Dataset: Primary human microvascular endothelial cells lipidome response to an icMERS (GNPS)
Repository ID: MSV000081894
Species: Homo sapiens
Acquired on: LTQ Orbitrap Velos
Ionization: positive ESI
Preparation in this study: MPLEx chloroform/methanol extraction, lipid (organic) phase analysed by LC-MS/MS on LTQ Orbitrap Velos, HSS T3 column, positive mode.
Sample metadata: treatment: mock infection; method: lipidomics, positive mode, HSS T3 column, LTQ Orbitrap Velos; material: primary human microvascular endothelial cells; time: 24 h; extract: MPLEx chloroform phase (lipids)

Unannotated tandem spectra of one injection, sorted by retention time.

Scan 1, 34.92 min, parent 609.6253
227.1452 1.0% | 255.1841 1.5% | 283.3155 1.2% | 298.2587 17.8% | 299.2362 1.1% | 312.3240 100.0% | 355.0216 8.4% | 495.3153 1.9% | 497.3215 1.3% | 519.5724 1.1% | 535.4160 1.2% | 546.6356 1.8% | 549.5482 1.7% | 551.3542 3.3% | 552.4038 2.0% | 553.3271 15.0% | 554.3618 5.5% | 574.5955 1.6% | 577.3539 1.5% | 591.3601 10.8% | 592.4601 7.3% | 598.1536 4.7%

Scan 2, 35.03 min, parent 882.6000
99.0435 1.1% | 111.0435 1.6% | 133.0856 7.4% | 155.0696 1.3% | 171.1378 1.7% | 177.1120 1.7% | 184.0733 2.1% | 199.1691 5.1% | 200.1715 1.7% | 227.2001 100.0% | 228.2035 46.7% | 229.2064 11.6% | 255.2314 21.7% | 256.2348 2.7% | 283.0175 1.5% | 283.2626 23.0% | 284.2650 1.0% | 311.2924 1.5% | 795.4853 6.3%

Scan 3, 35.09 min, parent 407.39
97.0925 2.9% | 109.0981 9.2% | 111.0615 3.4% | 113.1000 2.3% | 123.0729 19.4% | 125.1570 2.9% | 137.1268 6.3% | 151.1540 10.8% | 153.1640 2.8% | 163.1545 3.0% | 165.1463 7.4% | 179.1267 4.8% | 191.1929 4.1% | 193.1992 3.7% | 205.2410 2.8% | 207.2664 2.3% | 221.1663 2.6% | 233.2782 3.2% | 239.2225 2.4% | 253.2366 2.7% | 265.2438 3.3% | 275.3372 2.4% | 277.1150 3.8% | 281.2813 2.5% | 291.2934 2.4% | 295.0735 15.7% | 309.3420 2.4% | 331.3773 2.5% | 333.3229 2.5% | 347.3535 3.6% | 349.3247 23.1% | 351.2527 5.7% | 365.3889 4.5% | 371.3816 13.7% | 389.3486 100.0% | 390.3358 4.0%

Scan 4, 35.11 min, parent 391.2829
71.0934 13.8% | 109.1483 1.9% | 113.1308 28.5% | 123.1483 1.4% | 149.0022 100.0% | 167.1244 19.8% | 177.2255 1.2% | 233.1402 1.2% | 247.2852 1.4% | 260.3252 2.9% | 261.1535 11.4% | 275.2743 1.0% | 279.1380 82.9% | 289.2114 1.1% | 335.2994 1.6% | 345.4189 1.1% | 373.3755 13.6%

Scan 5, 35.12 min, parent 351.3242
95.0851 57.7% | 97.1007 40.4% | 109.1008 90.3% | 111.1165 35.5% | 113.0594 19.2% | 123.0801 13.2% | 123.1166 85.0% | 125.1321 13.4% | 135.1166 12.5% | 137.0960 19.2% | 137.1323 100.0% | 141.0907 21.6% | 149.1325 12.3% | 151.1115 14.3% | 151.1478 52.3% | 155.1060 15.6% | 163.1475 15.1% | 165.1270 28.5% | 165.1633 27.4% | 179.1427 23.3% | 179.1791 33.9% | 183.1376 60.5% | 193.1583 16.4% | 193.1948 11.7% | 197.1532 17.6% | 207.1739 24.3% | 207.2101 12.3% | 221.1898 16.1% | 221.2264 11.6% | 231.2103 13.1% | 235.2053 12.4% | 249.2213 23.0% | 267.2318 12.2% | 315.3045 20.3% | 333.3141 54.7% | 351.3221 69.7%

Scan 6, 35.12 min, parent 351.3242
85.0761 4.1% | 95.0870 4.6% | 109.0979 4.8% | 111.0990 2.5% | 123.1168 7.7% | 125.1364 2.1% | 137.1675 6.9% | 141.0900 3.5% | 151.1981 5.0% | 155.1529 2.7% | 163.1403 2.3% | 165.1251 10.7% | 169.1255 3.4% | 179.1569 6.9% | 183.1788 9.2% | 189.0546 1.9% | 193.2066 5.8% | 197.1688 7.7% | 205.1934 2.8% | 207.1825 14.3% | 211.1089 7.1% | 221.1978 8.6% | 225.1675 10.3% | 231.1790 3.4% | 235.2517 4.7% | 239.2244 10.5% | 249.2097 9.4% | 253.2288 12.8% | 263.2397 4.4% | 267.2939 19.7% | 277.3034 2.7% | 281.1919 8.6% | 295.2251 7.6% | 305.2993 12.8% | 315.3141 14.6% | 333.2967 100.0%

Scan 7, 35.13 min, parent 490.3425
91.0195 6.1% | 101.8709 5.9% | 128.8952 6.1% | 156.9402 5.9% | 168.1932 7.0% | 266.7981 6.5% | 322.1251 13.0% | 377.1855 37.1% | 378.1897 100.0% | 378.2976 22.9% | 395.7013 6.1% | 400.2406 6.6% | 434.2507 22.7% | 436.1944 6.6%

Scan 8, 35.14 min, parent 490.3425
123.0535 1.0% | 151.1216 3.9% | 165.0744 1.2% | 169.1901 1.2% | 207.1494 1.3% | 219.2780 2.4% | 220.1938 1.3% | 221.1212 1.0% | 263.1059 1.2% | 306.9590 1.3% | 317.3590 1.9% | 328.0997 1.2% | 329.2526 14.3% | 355.2774 1.4% | 377.2281 2.7% | 378.3242 15.6% | 388.3985 1.3% | 402.2270 1.5% | 403.1915 1.5% | 415.3473 1.2% | 416.3265 2.5% | 417.2598 1.0% | 427.4020 1.9% | 430.6725 1.7% | 432.3051 3.3% | 433.2759 17.4% | 434.2887 92.1% | 445.3689 2.4% | 446.5379 2.8% | 447.4330 1.2% | 455.2123 24.5% | 458.5326 2.6% | 462.4314 2.6% | 472.5750 46.6% | 473.3732 100.0% | 474.4225 2.8%

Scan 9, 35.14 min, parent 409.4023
95.0850 52.3% | 97.1007 62.4% | 99.0797 10.6% | 109.1008 97.0% | 111.1164 62.3% | 113.0953 7.9% | 121.1010 12.5% | 123.1165 100.0% | 125.1321 28.7% | 127.1115 12.8% | 135.1165 11.7% | 137.1322 58.8% | 139.1119 6.2% | 139.1477 5.6% | 141.1277 5.6% | 149.1324 25.1% | 151.1477 51.2% | 155.1427 6.5% | 163.1478 16.9% | 165.1634 32.2% | 177.1643 9.5% | 179.1788 12.4% | 181.1584 7.4% | 191.1788 17.4% | 193.1940 10.4% | 197.1882 5.7% | 205.1954 11.7% | 207.2105 5.5% | 211.2058 6.0% | 225.2209 7.2% | 233.2264 6.0% | 267.2671 5.5% | 353.2457 25.1% | 364.3550 15.9% | 373.3815 5.6% | 391.3911 16.2%

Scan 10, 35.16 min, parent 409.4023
97.0955 5.3% | 99.1152 2.9% | 111.0925 8.1% | 123.0973 11.9% | 125.0875 9.4% | 137.0976 6.9% | 139.1478 4.8% | 151.1474 14.0% | 153.1898 2.4% | 165.1219 10.6% | 177.2211 2.1% | 179.1640 5.2% | 191.1799 5.2% | 193.2108 8.6% | 205.2032 2.7% | 207.1874 5.4% | 221.2755 2.3% | 233.2374 3.6% | 239.1119 2.7% | 249.3159 4.3% | 267.2575 4.2% | 275.3428 2.7% | 281.2238 3.9% | 293.3279 2.2% | 307.3744 3.0% | 309.3646 2.5% | 321.3523 2.3% | 335.3338 3.1% | 349.2798 7.4% | 351.3454 3.6% | 353.2958 10.8% | 364.4484 3.2% | 365.4524 4.5% | 373.3658 18.1% | 391.3657 100.0% | 392.3098 4.3%

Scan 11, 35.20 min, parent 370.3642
111.1427 1.7% | 123.1644 3.1% | 124.1209 1.9% | 296.3127 7.6% | 311.3486 2.5% | 314.2827 17.6% | 315.2517 1.5% | 324.3577 6.4% | 325.3236 6.2% | 328.3744 1.3% | 334.3335 7.3% | 335.3217 16.6% | 342.3334 4.6% | 352.3568 100.0% | 353.3729 13.6% | 370.3695 15.7%

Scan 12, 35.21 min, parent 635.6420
99.0379 1.9% | 105.0596 2.0% | 151.1021 1.7% | 184.0715 3.3% | 187.2165 1.7% | 206.9312 2.5% | 227.2338 1.9% | 233.0314 1.9% | 248.9394 1.8% | 259.3118 1.8% | 397.3462 2.0% | 452.8085 2.1% | 467.1973 10.7% | 504.3224 2.3% | 523.2594 100.0% | 547.4903 2.0% | 571.8893 2.5% | 579.3218 46.7% | 598.9858 2.0%
